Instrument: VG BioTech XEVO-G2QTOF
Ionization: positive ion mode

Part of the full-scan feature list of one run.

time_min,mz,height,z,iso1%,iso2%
3.01,515.126,3.5e2,-,-,-
3.02,111.020,5.6e2,-,-,-
3.03,709.215,4.6e2,-,-,-
3.03,365.138,3.4e2,-,-,-
3.03,186.956,7.1e2,-,-,-
3.03,347.126,6.4e2,-,-,-
3.03,265.155,5.7e2,1,9,-
3.04,149.074,6.1e2,-,-,-
3.04,171.993,4.4e2,-,-,-
3.04,169.975,4.6e2,-,-,-
3.04,594.264,4.1e2,1,40,-
3.04,627.164,3.6e2,-,-,-
3.04,182.985,5.8e2,-,-,-
3.05,449.038,4.2e2,-,-,-
3.05,270.001,4.6e2,-,-,-
3.06,454.019,7.5e2,-,-,-
3.06,736.166,5.2e2,-,-,-
3.06,228.158,5.1e2,-,-,-
3.06,374.076,5.0e2,2,35,-
3.07,145.066,4.0e2,-,-,-
3.07,145.064,4.5e2,-,-,-
3.07,377.078,3.9e2,-,-,-
3.07,1115.197,4.4e2,-,-,-
3.07,449.042,3.8e2,-,-,-
3.07,358.106,3.6e2,-,-,-
3.07,737.160,8.7e2,-,-,-
3.07,544.132,3.6e2,-,-,-
3.07,747.149,3.5e2,-,-,-
3.07,1115.223,4.2e2,-,-,-
3.07,731.177,5.8e2,-,-,-
3.08,377.084,7.3e2,-,-,-
3.08,561.612,4.4e2,-,-,-
3.08,338.090,3.8e2,-,-,-
3.08,729.179,3.4e2,-,-,-
3.08,761.100,3.4e2,-,-,-
3.08,395.057,8.5e2,-,-,-
3.08,551.625,6.3e2,-,-,-
3.08,737.161,8.1e2,-,-,-
3.08,499.116,3.2e2,-,-,-
3.09,515.118,8.7e2,1,27,-
3.09,543.136,8.5e2,-,-,-
3.09,914.209,5.1e2,-,-,-
3.09,939.659,3.9e2,2,90,-
3.09,111.044,3.2e2,-,-,-
3.09,358.112,5.1e2,-,-,-
3.09,141.958,4.2e2,-,-,-
3.09,338.099,4.1e2,-,-,-
3.09,382.063,3.6e2,-,-,-
3.09,1115.184,5.2e2,-,-,-
3.09,327.203,3.3e2,-,-,-
3.09,270.006,7.8e2,-,-,-
3.09,1061.278,3.2e2,-,-,-
3.10,731.186,4.6e2,-,-,-
3.10,1114.192,4.2e2,-,-,-
3.10,761.108,3.2e2,-,-,-
3.10,543.637,7.0e2,1,31,-
3.10,135.043,5.2e2,-,-,-
3.10,602.094,3.4e2,-,-,-
3.10,764.118,5.4e2,-,-,-
3.10,735.661,4.3e2,-,-,-
3.10,327.200,5.6e2,-,-,-
3.10,454.026,4.4e2,-,-,-
3.11,401.162,5.2e2,1,19,-
3.11,154.990,3.2e2,-,-,-
3.11,763.106,8.9e2,-,-,-
3.11,728.157,4.9e2,1,70,-
3.11,728.670,7.2e2,-,-,-
3.11,764.128,3.5e2,-,-,-
3.11,474.269,6.5e2,-,-,-
3.11,561.617,3.9e2,2,43,-
3.11,148.058,3.2e2,-,-,-
3.11,914.209,3.4e2,-,-,-
3.11,365.159,3.2e2,-,-,-
3.12,543.135,7.8e2,-,-,-
3.12,171.099,3.9e2,-,-,-
3.12,327.204,3.2e2,-,-,-
3.12,270.004,8.1e2,-,-,-
3.12,913.219,4.5e2,-,-,-
3.12,141.960,4.0e2,-,-,-
3.12,171.102,5.0e2,-,-,-
3.12,371.109,4.7e2,-,-,-
3.12,728.679,4.6e2,-,-,-
3.12,374.075,4.5e2,2,33,-
3.12,558.621,5.2e2,-,-,-
3.12,561.103,4.2e2,-,-,-
3.13,270.008,8.8e2,-,-,-
3.13,153.090,3.8e2,-,-,-
3.13,498.011,3.3e2,-,-,-
3.15,454.021,7.3e2,-,-,-
3.15,344.136,4.6e2,-,-,-
3.15,365.061,6.8e2,-,-,-
3.16,611.168,7.2e2,-,-,-
3.16,200.128,3.6e2,-,-,-
3.16,594.252,5.9e2,-,-,-
3.16,594.266,5.6e2,-,-,-
3.16,182.986,5.1e2,-,-,-
3.16,449.109,3.8e2,-,-,-
3.17,179.032,3.6e2,-,-,-
3.17,611.159,5.5e2,-,-,-
3.17,709.198,8.8e2,-,-,-
3.17,354.098,6.3e2,-,-,-
3.18,141.959,4.1e2,-,-,-
3.18,357.108,3.5e2,-,-,-
3.19,127.077,3.9e2,-,-,-
3.19,611.152,3.4e2,-,-,-
3.19,177.059,3.2e2,-,-,-
3.20,111.020,3.8e2,-,-,-
3.20,171.993,4.1e2,-,-,-
3.20,154.991,3.5e2,-,-,-
3.20,177.055,3.4e2,-,-,-
3.20,356.104,7.0e2,-,-,-
3.20,641.171,3.3e2,-,-,-
3.20,219.103,7.3e2,-,-,-
3.20,182.991,3.3e2,-,-,-
3.21,356.109,8.1e2,-,-,-
3.21,595.270,3.2e2,-,-,-
3.21,113.096,3.7e2,-,-,-
3.22,470.231,5.7e2,1,36,-
3.22,354.094,5.0e2,-,-,-
3.22,641.169,3.5e2,-,-,-
3.22,595.259,3.3e2,-,-,-
3.23,594.249,7.0e2,-,-,-
3.24,474.246,4.8e2,-,-,-
3.24,225.151,3.3e2,-,-,-
3.24,207.137,5.5e2,-,-,-
3.25,110.020,6.9e2,-,-,-
3.25,356.104,3.6e2,-,-,-
3.25,200.131,5.4e2,-,-,-
3.25,441.113,4.4e2,-,-,-
3.25,186.956,7.5e2,-,-,-
3.26,171.149,4.1e2,-,-,-
3.26,171.993,3.9e2,-,-,-
3.26,441.118,8.3e2,-,-,-
3.27,356.108,3.4e2,-,-,-
3.27,709.198,4.0e2,-,-,-
3.27,199.988,3.4e2,-,-,-
3.28,420.189,6.4e2,-,-,-
3.29,325.140,5.0e2,-,-,-
3.29,456.069,3.3e2,-,-,-
3.29,423.175,4.1e2,-,-,-
3.29,371.230,4.0e2,-,-,-
3.29,169.977,4.6e2,-,-,-
3.30,473.244,4.8e2,-,-,-
3.30,441.114,3.2e2,-,-,-
3.30,423.180,8.5e2,-,-,-
3.30,289.073,3.9e2,-,-,-
3.31,169.979,5.0e2,-,-,-
3.31,147.043,6.2e2,-,-,-
3.32,470.228,4.8e2,-,-,-
3.32,127.076,3.2e2,-,-,-
3.32,165.058,3.3e2,-,-,-
3.32,154.991,3.7e2,-,-,-
3.32,217.098,4.6e2,-,-,-
3.32,128.950,5.1e2,-,-,-
3.33,186.956,5.8e2,-,-,-
3.33,111.020,4.5e2,-,-,-
3.33,165.055,4.2e2,-,-,-
3.33,225.071,5.4e2,-,-,-
3.34,225.075,6.2e2,-,-,-
3.35,469.145,4.7e2,2,57,-
3.35,472.234,4.1e2,-,-,-
3.35,395.071,3.6e2,-,-,-
3.35,154.989,3.7e2,-,-,-
3.36,182.986,5.4e2,-,-,-
3.36,186.956,5.7e2,-,-,-
3.37,199.987,3.8e2,-,-,-
3.37,709.191,3.4e2,1,37,-
3.38,165.046,5.8e2,-,-,-
3.38,400.160,4.3e2,-,-,-
3.38,760.095,4.1e2,-,-,-
3.39,394.062,5.7e2,-,-,-
3.39,374.076,4.2e2,-,-,-
3.39,372.130,3.4e2,-,-,-
3.39,400.168,4.3e2,-,-,-
3.39,1116.183,3.5e2,-,-,-
3.39,762.087,3.4e2,-,-,-
3.39,217.541,3.6e2,-,-,-
3.39,731.171,3.5e2,1,23,-
3.40,398.144,6.1e2,1,37,-
3.40,288.017,5.0e2,-,-,-
3.40,129.054,4.9e2,-,-,-
3.40,763.134,4.5e2,-,-,-
3.40,1116.207,4.4e2,1,78,-
3.40,601.092,3.5e2,-,-,-
3.40,761.103,8.8e2,-,-,-
3.40,175.060,7.9e2,-,-,-
3.40,450.046,6.7e2,-,-,-
3.40,139.037,4.7e2,-,-,-
3.40,763.101,4.2e2,-,-,-
3.40,270.006,4.1e2,-,-,-
3.40,147.065,3.9e2,-,-,-
3.40,372.126,3.3e2,-,-,-
3.40,209.155,5.5e2,-,-,-
3.40,145.029,5.2e2,-,-,-
3.40,139.040,7.0e2,-,-,-
3.40,209.152,6.8e2,-,-,-
3.40,200.127,4.0e2,-,-,-
3.40,707.185,3.8e2,-,-,-
3.40,180.037,7.8e2,-,-,-
3.40,1115.207,5.0e2,-,-,-
3.40,601.085,4.5e2,-,-,-
3.40,375.067,4.0e2,-,-,-
3.40,558.108,3.5e2,-,-,-
3.40,550.118,3.5e2,-,-,-
3.40,408.016,6.0e2,-,-,-
3.40,1116.224,4.6e2,-,-,-
3.40,375.075,4.2e2,-,-,-
3.40,270.010,4.2e2,-,-,-
3.40,709.201,3.9e2,1,36,-
3.41,551.127,5.9e2,-,-,-
3.41,377.084,4.3e2,-,-,-
3.41,372.133,3.2e2,-,-,-
3.41,392.048,7.6e2,-,-,-
3.41,356.097,4.9e2,-,-,-
3.41,400.161,4.8e2,-,-,-
3.41,111.044,4.2e2,-,-,-
3.41,1114.187,4.1e2,-,-,-
3.41,515.116,3.7e2,-,-,-
3.41,398.136,4.1e2,-,-,-
3.41,394.057,3.7e2,-,-,-
3.41,374.072,3.7e2,-,-,-
3.41,157.049,8.2e2,-,-,-
3.41,371.117,3.9e2,-,-,-
3.42,760.091,9.0e2,-,-,-
3.42,356.110,7.7e2,-,-,-
3.42,217.542,6.0e2,-,-,-
3.43,175.059,4.8e2,-,-,-
3.43,377.084,3.3e2,-,-,-
3.43,370.123,4.9e2,-,-,-
3.43,207.066,4.9e2,-,-,-
3.44,111.019,4.5e2,-,-,-
3.44,154.991,3.7e2,-,-,-
3.44,643.169,4.8e2,1,33,-
3.44,450.042,3.9e2,-,-,-
3.45,177.056,6.2e2,-,-,-
3.45,140.105,4.6e2,-,-,-
3.45,177.054,6.0e2,-,-,-
3.45,169.978,4.5e2,-,-,-
3.46,140.108,6.1e2,-,-,-
3.46,242.166,7.6e2,-,-,-
3.47,161.134,4.1e2,-,-,-
3.47,177.049,3.2e2,-,-,-
3.47,163.112,4.6e2,-,-,-
3.47,436.106,3.2e2,-,-,-
3.47,611.161,3.9e2,-,-,-
3.48,353.083,3.3e2,-,-,-
3.48,149.097,5.9e2,-,-,-
3.48,421.148,6.7e2,-,-,-
3.48,209.150,4.1e2,-,-,-
3.48,425.160,7.7e2,-,-,-
3.48,182.987,3.4e2,-,-,-
3.48,179.033,4.5e2,-,-,-
3.49,387.201,5.8e2,-,-,-
3.49,164.041,3.2e2,-,-,-
3.49,436.108,3.6e2,-,-,-
3.49,609.161,3.5e2,-,-,-
3.50,182.983,3.6e2,-,-,-
3.50,595.166,3.3e2,-,-,-
3.50,215.080,3.2e2,-,-,-
3.51,237.182,3.8e2,-,-,-
3.51,377.065,6.5e2,-,-,-
3.51,111.023,3.4e2,-,-,-
3.52,215.075,3.5e2,-,-,-
3.52,355.103,5.6e2,-,-,-
3.53,610.168,3.4e2,-,-,-
3.53,571.190,3.6e2,-,-,-
3.53,148.045,3.3e2,-,-,-
3.54,197.117,7.1e2,-,-,-
3.54,355.108,4.2e2,-,-,-
3.55,186.956,7.0e2,-,-,-
3.55,110.021,6.1e2,-,-,-
3.56,216.122,5.1e2,-,-,-
3.56,337.094,3.4e2,-,-,-
3.56,355.098,3.2e2,-,-,-
3.58,337.091,4.4e2,-,-,-
3.58,355.104,5.9e2,-,-,-
3.59,182.986,4.1e2,-,-,-
3.59,571.179,3.3e2,-,-,-
3.60,169.976,4.9e2,-,-,-
3.60,240.160,4.9e2,-,-,-
3.61,154.990,4.1e2,-,-,-
3.61,130.966,8.4e2,-,-,-
3.61,171.992,4.4e2,-,-,-
3.61,648.215,4.0e2,-,-,-
3.64,648.207,3.3e2,-,-,-
3.64,627.167,3.5e2,-,-,-
3.64,155.108,3.6e2,-,-,-
3.64,128.951,4.5e2,-,-,-
3.67,141.958,3.3e2,-,-,-
3.67,110.020,7.4e2,-,-,-
3.68,186.956,7.3e2,-,-,-
3.68,465.104,4.3e2,-,-,-
3.68,337.143,7.4e2,-,-,-
3.69,182.985,3.8e2,-,-,-
3.69,171.994,5.2e2,-,-,-
3.70,935.233,3.3e2,-,-,-
3.70,369.121,5.9e2,-,-,-
3.71,128.107,5.5e2,-,-,-
3.71,169.979,4.3e2,-,-,-
3.72,207.138,3.3e2,-,-,-
3.73,242.176,3.9e2,-,-,-
3.73,141.961,3.3e2,-,-,-
3.73,563.188,3.6e2,1,19,-
3.73,235.186,3.4e2,-,-,-
3.73,611.165,3.6e2,-,-,-
3.74,465.102,3.4e2,-,-,-
3.74,641.176,4.7e2,-,-,-
3.75,293.101,4.3e2,-,-,-
3.75,919.259,3.8e2,-,-,-
3.75,128.954,3.7e2,-,-,-
3.75,641.167,3.4e2,1,31,-
3.75,171.995,3.2e2,-,-,-
3.75,611.170,3.8e2,-,-,-
3.75,186.955,6.2e2,-,-,-
3.76,918.237,4.5e2,-,-,-
3.76,171.991,3.5e2,-,-,-
3.76,225.166,7.4e2,-,-,-
3.77,186.958,6.0e2,-,-,-
3.77,293.105,4.1e2,-,-,-
3.77,517.137,3.6e2,1,47,-
3.78,935.258,5.2e2,-,-,-
3.78,339.110,4.8e2,-,-,-
3.78,169.978,3.3e2,-,-,-
3.78,207.135,3.2e2,-,-,-
3.79,182.986,4.1e2,-,-,-
3.80,918.258,4.1e2,1,36,-
3.80,165.054,3.7e2,-,-,-
3.81,339.108,9.1e2,-,-,-
3.81,154.989,3.5e2,-,-,-
3.81,517.138,3.4e2,-,-,-
3.82,197.118,5.0e2,-,-,-
3.83,148.048,4.7e2,-,-,-
3.83,932.249,6.7e2,-,-,-
3.83,651.219,5.7e2,-,-,-
3.84,917.246,3.7e2,1,52,-
3.84,209.154,3.7e2,-,-,-
3.84,651.248,3.6e2,-,-,-
3.84,371.207,3.3e2,1,28,-
3.85,182.984,3.9e2,-,-,-
3.85,171.993,4.0e2,-,-,-
3.85,112.018,3.3e2,-,-,-
3.86,284.130,5.0e2,-,-,-
3.86,572.280,3.8e2,-,-,-
3.86,207.133,3.5e2,-,-,-
3.86,355.103,3.3e2,-,-,-
3.87,284.132,5.0e2,-,-,-
3.87,517.131,4.0e2,-,-,-
3.87,182.987,3.4e2,-,-,-
3.87,186.956,6.9e2,-,-,-
3.88,112.017,3.4e2,-,-,-
3.88,650.234,3.9e2,-,-,-
3.88,207.138,6.1e2,1,18,-
3.88,280.125,5.0e2,-,-,-
3.88,158.002,3.6e2,-,-,-
3.89,182.983,3.6e2,-,-,-
3.89,186.954,6.2e2,-,-,-
3.89,632.217,3.7e2,-,-,-
3.89,932.234,3.3e2,-,-,-
3.89,225.146,8.2e2,-,-,-
3.89,207.140,5.7e2,-,-,-
3.90,649.204,3.6e2,-,-,-
3.90,343.082,3.2e2,-,-,-
3.90,460.182,4.2e2,-,-,-
3.91,449.100,3.3e2,-,-,-
3.91,343.083,3.3e2,-,-,-
3.91,169.977,5.2e2,-,-,-
3.91,609.173,3.9e2,1,25,-
3.92,483.202,7.0e2,-,-,-
3.92,535.144,5.0e2,-,-,-
3.92,456.191,3.6e2,-,-,-
3.92,466.107,7.7e2,-,-,-
3.92,449.106,3.5e2,-,-,-
3.93,613.154,3.8e2,-,-,-
3.93,314.139,6.9e2,-,-,-
3.93,563.169,7.8e2,-,-,-
3.93,511.194,3.7e2,1,34,-
3.93,948.296,3.5e2,-,-,-
3.94,628.166,4.6e2,-,-,-
3.94,629.176,4.1e2,-,-,-
3.94,563.161,6.5e2,-,-,-
3.94,465.194,4.9e2,-,-,-
3.94,511.204,4.2e2,-,-,-
3.95,209.155,4.5e2,-,-,-
3.95,163.132,3.4e2,-,-,-
3.95,363.140,5.8e2,-,-,-
3.95,466.107,4.0e2,-,-,-
3.95,613.163,3.8e2,-,-,-
3.95,191.143,6.7e2,-,-,-
3.95,199.986,3.8e2,-,-,-
3.96,209.150,5.0e2,-,-,-
3.96,947.268,9.1e2,-,-,-
3.96,186.958,6.2e2,-,-,-
3.96,948.284,6.1e2,-,-,-
3.97,314.142,4.2e2,-,-,-
3.97,363.143,5.5e2,-,-,-
3.97,948.271,4.3e2,-,-,-
3.97,209.156,3.9e2,-,-,-
3.98,465.102,4.5e2,-,-,-
3.99,110.020,6.9e2,-,-,-
3.99,154.990,4.1e2,-,-,-
